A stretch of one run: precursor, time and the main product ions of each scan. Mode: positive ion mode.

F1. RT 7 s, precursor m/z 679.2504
337.105: 48 / 338.111: 10 / 365.058: 3 / 365.137: 100 / 366.138: 19 / 367.143: 4

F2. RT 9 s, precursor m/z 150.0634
77.040: 16 / 95.049: 25 / 96.053: 3 / 105.035: 100 / 106.039: 4

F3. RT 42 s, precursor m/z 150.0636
77.040: 18 / 95.049: 20 / 105.036: 100 / 106.039: 5

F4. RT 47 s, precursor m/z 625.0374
477.990: 4 / 540.006: 11 / 558.017: 4 / 622.029: 100 / 623.032: 19

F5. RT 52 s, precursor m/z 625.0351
477.989: 4 / 540.006: 10 / 558.017: 3 / 622.029: 100 / 623.032: 19

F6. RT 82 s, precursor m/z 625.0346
477.988: 4 / 540.006: 10 / 558.015: 3 / 622.028: 100 / 623.032: 18

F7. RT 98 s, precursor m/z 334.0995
105.034: 24 / 106.037: 3 / 149.060: 100 / 150.062: 8

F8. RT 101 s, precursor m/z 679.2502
337.105: 49 / 338.107: 9 / 365.137: 100 / 366.136: 16 / 367.146: 3

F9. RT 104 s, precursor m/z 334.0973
105.034: 31 / 149.060: 100 / 150.064: 10

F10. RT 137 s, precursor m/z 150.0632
77.040: 21 / 95.049: 21 / 105.035: 100 / 106.038: 13 / 109.008: 4

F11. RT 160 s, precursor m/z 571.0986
279.091: 4 / 293.013: 15 / 301.073: 100 / 302.076: 14 / 303.069: 6 / 363.014: 3

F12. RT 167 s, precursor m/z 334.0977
105.034: 26 / 149.060: 100 / 150.063: 10 / 215.022: 4

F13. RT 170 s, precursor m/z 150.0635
77.039: 28 / 95.049: 29 / 99.005: 4 / 105.035: 100 / 106.049: 7

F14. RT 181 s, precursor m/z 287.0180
92.050: 57 / 108.045: 91 / 109.048: 6 / 110.060: 8 / 130.017: 8 / 132.014: 4 / 156.012: 100 / 157.014: 9 / 158.010: 4

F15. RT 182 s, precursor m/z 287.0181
65.040: 3 / 92.050: 72 / 93.053: 6 / 108.045: 100 / 109.048: 7 / 110.060: 13 / 120.055: 5 / 130.017: 11 / 132.014: 5 / 156.012: 94 / 157.014: 6 / 158.008: 4

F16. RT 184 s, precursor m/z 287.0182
92.050: 66 / 93.053: 5 / 108.045: 100 / 109.048: 8 / 110.060: 10 / 120.055: 4 / 130.017: 8 / 132.013: 3 / 156.012: 83 / 157.015: 6 / 158.008: 4

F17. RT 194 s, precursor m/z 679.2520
337.104: 51 / 338.108: 10 / 365.137: 100 / 366.139: 29 / 391.087: 3

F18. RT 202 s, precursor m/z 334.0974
105.033: 37 / 149.060: 100 / 150.065: 9 / 179.003: 4 / 197.014: 4 / 215.022: 4

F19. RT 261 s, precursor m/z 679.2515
337.105: 46 / 338.109: 11 / 365.136: 100 / 366.141: 22

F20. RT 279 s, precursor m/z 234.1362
91.054: 43 / 105.071: 43 / 115.054: 19 / 117.070: 37 / 129.069: 14 / 155.086: 28 / 178.079: 34 / 190.077: 17 / 191.085: 92 / 192.091: 23 / 202.077: 13 / 203.086: 95 / 204.092: 74 / 205.100: 52 / 217.100: 46 / 218.109: 100 / 219.112: 24 / 234.135: 19

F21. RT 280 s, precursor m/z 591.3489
233.133: 18 / 234.141: 3 / 278.191: 100 / 279.195: 21 / 282.083: 4

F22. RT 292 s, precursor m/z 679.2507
337.106: 53 / 338.108: 10 / 365.137: 100 / 366.139: 24

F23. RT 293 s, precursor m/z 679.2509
337.105: 50 / 338.110: 9 / 365.137: 100 / 366.140: 23

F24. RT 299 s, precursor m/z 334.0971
105.033: 29 / 149.060: 100 / 150.064: 5 / 197.012: 4 / 215.022: 5

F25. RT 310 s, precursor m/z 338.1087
105.035: 38 / 149.017: 16 / 179.004: 20 / 215.022: 43 / 268.097: 100 / 286.111: 19 / 319.100: 55 / 328.099: 60 / 329.096: 19 / 334.089: 22 / 338.108: 81

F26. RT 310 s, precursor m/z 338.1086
105.034: 20 / 151.009: 21 / 167.024: 27 / 215.024: 29 / 268.097: 100 / 269.103: 23 / 319.103: 21 / 328.102: 65 / 338.110: 95

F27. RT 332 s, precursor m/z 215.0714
103.008: 12 / 105.036: 9 / 108.912: 9 / 121.018: 13 / 184.113: 58 / 185.116: 15 / 190.048: 7 / 197.011: 16 / 212.106: 100 / 213.109: 8

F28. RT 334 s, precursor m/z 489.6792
268.097: 26 / 269.101: 5 / 305.083: 4 / 314.087: 20 / 316.086: 4 / 319.098: 12 / 328.103: 45 / 329.105: 5 / 333.114: 36 / 334.100: 7 / 342.118: 100 / 343.121: 11 / 388.107: 7 / 489.679: 9

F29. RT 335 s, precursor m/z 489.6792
268.097: 34 / 269.100: 6 / 305.083: 5 / 314.087: 24 / 316.086: 5 / 319.098: 13 / 328.103: 51 / 329.105: 5 / 333.114: 36 / 334.099: 9 / 342.118: 100 / 343.121: 11 / 388.107: 9 / 489.679: 9

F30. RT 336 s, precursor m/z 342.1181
105.034: 30 / 163.076: 27 / 164.078: 4 / 212.107: 8 / 268.097: 100 / 269.100: 18 / 270.104: 3 / 286.108: 8 / 298.076: 5 / 305.083: 4 / 314.087: 16 / 316.086: 23 / 319.099: 4 / 328.104: 17 / 333.114: 4 / 334.095: 31 / 335.101: 6 / 342.120: 8

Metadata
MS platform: maXis
Preparation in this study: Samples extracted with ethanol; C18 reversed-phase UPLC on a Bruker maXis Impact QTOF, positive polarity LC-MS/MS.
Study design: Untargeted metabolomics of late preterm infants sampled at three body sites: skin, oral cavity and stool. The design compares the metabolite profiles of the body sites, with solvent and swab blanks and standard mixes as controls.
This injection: material: standard mix; method: C18 RP-UPLC maXis Impact positive mode; run type: standard
Tags: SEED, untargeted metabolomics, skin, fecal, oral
